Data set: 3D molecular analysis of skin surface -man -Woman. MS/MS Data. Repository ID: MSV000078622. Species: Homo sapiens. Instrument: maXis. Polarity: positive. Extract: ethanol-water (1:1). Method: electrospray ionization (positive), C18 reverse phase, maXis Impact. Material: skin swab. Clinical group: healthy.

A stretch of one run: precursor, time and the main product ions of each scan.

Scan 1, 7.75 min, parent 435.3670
111.1125 17
128.0685 17
133.0837 35
177.1114 16
239.1497 47
247.1565 16
369.2883 26
391.3571 16
433.3272 17
435.3695 100

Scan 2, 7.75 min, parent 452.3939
92.9441 14
133.0856 14
239.1442 21
314.3524 13
338.1113 15
359.0150 12
391.3493 13
416.2721 13
435.3677 100
436.3745 16

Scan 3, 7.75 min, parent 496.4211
146.1102 31
152.8381 38
247.1785 31
285.2708 32
453.1773 36
463.3776 32
479.3907 100
480.3927 41
480.7962 31
493.3433 32

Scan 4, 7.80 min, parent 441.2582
111.0433 20
158.9613 20
174.0541 23
201.1282 25
235.9041 20
386.2670 25
395.3245 21
399.7055 32
410.7556 20
441.2580 100

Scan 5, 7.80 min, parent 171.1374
140.4592 20
143.4591 25
171.1371 100

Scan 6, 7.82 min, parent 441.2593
129.0681 71
136.0825 69
151.0714 83
265.2651 100
269.1074 86
323.1753 67
329.1856 67
378.9433 69
400.1904 74
425.3290 74

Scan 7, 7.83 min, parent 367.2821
114.9486 10
243.1082 13
244.0961 10
283.1461 12
327.1577 13
327.3608 11
351.2578 10
365.0853 11
365.1334 100
367.2793 34

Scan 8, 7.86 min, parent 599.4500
225.0478 17
232.9448 22
283.1899 17
311.3036 19
336.2727 23
429.9745 16
461.1948 16
529.9922 17
597.4348 18
599.4448 100

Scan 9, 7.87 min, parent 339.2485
206.8818 4
242.0513 16
251.2441 16
307.2329 13
334.6905 15
335.7364 4
337.1015 90
337.1744 13
337.3027 13
339.2505 100

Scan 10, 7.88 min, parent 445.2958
220.8722 35
227.9534 29
311.2988 46
331.2656 29
341.2953 28
411.3605 30
434.8003 34
443.2494 24
443.3051 44
445.2984 100

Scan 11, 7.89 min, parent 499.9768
165.0818 10
226.9463 12
282.9956 10
294.9419 10
305.8493 11
388.2837 10
485.3292 10
492.9894 11
498.3170 18
499.9733 100

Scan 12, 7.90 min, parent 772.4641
226.9499 100
311.2877 38
322.1923 37
738.4758 54
738.9827 44
740.0035 37
740.2038 39
770.4467 41
770.5405 38
772.4723 87

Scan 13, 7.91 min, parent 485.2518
172.0822 11
180.2046 10
270.2483 14
310.2194 10
377.2252 13
441.3573 10
442.2484 13
483.3328 19
483.3781 18
485.2484 100

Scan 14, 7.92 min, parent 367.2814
90.9781 14
95.0803 11
156.0983 12
243.0991 11
259.0425 14
280.1634 10
321.1678 13
365.1342 100
365.1806 16
367.2825 15

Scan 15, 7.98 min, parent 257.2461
78.9098 9
103.0701 13
123.1170 13
125.0703 9
125.0948 13
153.1213 15
159.1377 10
173.1494 20
195.1775 11
257.2440 100

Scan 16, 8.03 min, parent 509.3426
157.8194 11
314.2296 8
371.7186 10
427.3391 51
428.3407 11
460.7516 9
503.8130 8
507.3273 9
507.3428 8
509.3477 100

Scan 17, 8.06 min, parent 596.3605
301.8023 7
339.2997 8
467.3686 7
515.4290 7
562.3655 100
562.8692 70
563.3734 23
563.8813 12
593.3663 8
594.4012 7

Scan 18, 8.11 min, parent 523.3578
216.1091 6
265.1001 7
408.2219 6
420.3712 8
439.3985 7
456.5475 7
503.3804 6
520.3670 11
521.3370 14
523.3569 100

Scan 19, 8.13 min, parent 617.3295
162.0960 14
176.0556 15
217.2081 13
265.1017 14
537.4176 15
586.3470 17
597.6110 15
599.5198 14
614.4150 18
617.3292 100

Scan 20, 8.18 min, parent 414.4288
110.0974 14
133.0903 11
173.0970 10
236.2619 10
334.1159 14
372.3668 11
384.3176 10
396.4193 42
396.8140 9
414.4292 100

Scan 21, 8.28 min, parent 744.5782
427.3878 42
455.2355 41
472.5322 50
527.5267 41
626.7684 42
631.7412 42
647.4611 42
661.4635 46
729.5768 46
744.5812 100

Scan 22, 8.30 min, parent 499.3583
226.9496 28
231.1350 20
327.3471 16
438.3065 16
439.3322 16
481.3684 18
484.4738 17
496.8185 21
497.3615 27
499.3562 100

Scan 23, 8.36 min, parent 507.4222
111.1146 43
133.0844 68
177.1136 100
195.1214 47
283.1777 48
284.1993 43
307.1842 43
313.3055 55
357.3321 95
507.4240 92

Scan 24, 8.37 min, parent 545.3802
177.1134 18
269.9510 20
344.8458 19
387.2613 25
465.1189 18
475.3262 17
509.8344 18
540.8432 18
543.3823 37
545.3796 100

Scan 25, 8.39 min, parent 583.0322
209.0375 31
226.9420 30
284.2630 31
418.7286 35
554.0212 31
559.3426 62
580.3393 33
581.0439 35
581.4562 61
583.0306 100

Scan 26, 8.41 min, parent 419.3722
116.9916 10
133.0887 12
145.1016 13
151.0962 11
153.1632 15
165.0795 11
195.1220 28
314.3232 12
337.7786 11
419.3682 100

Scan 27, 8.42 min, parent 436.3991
118.9501 23
133.0954 18
195.1249 21
354.3017 19
370.2842 18
372.2747 17
394.2727 19
419.3685 100
420.3730 77
434.3196 17

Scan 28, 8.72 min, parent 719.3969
178.0873 27
226.9554 23
283.0971 25
599.4503 42
639.5144 28
684.4708 25
684.9186 28
695.1033 23
717.4592 27
719.3955 100

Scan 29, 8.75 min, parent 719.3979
142.8542 31
146.9946 30
214.1505 34
215.1274 28
233.0453 31
254.8665 39
510.8731 31
599.4573 48
615.4430 36
719.3954 100

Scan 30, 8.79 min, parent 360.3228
158.9616 12
163.0694 18
164.0730 12
191.7745 17
226.9497 10
268.2753 13
278.8886 12
315.6660 10
341.3647 14
360.3210 100
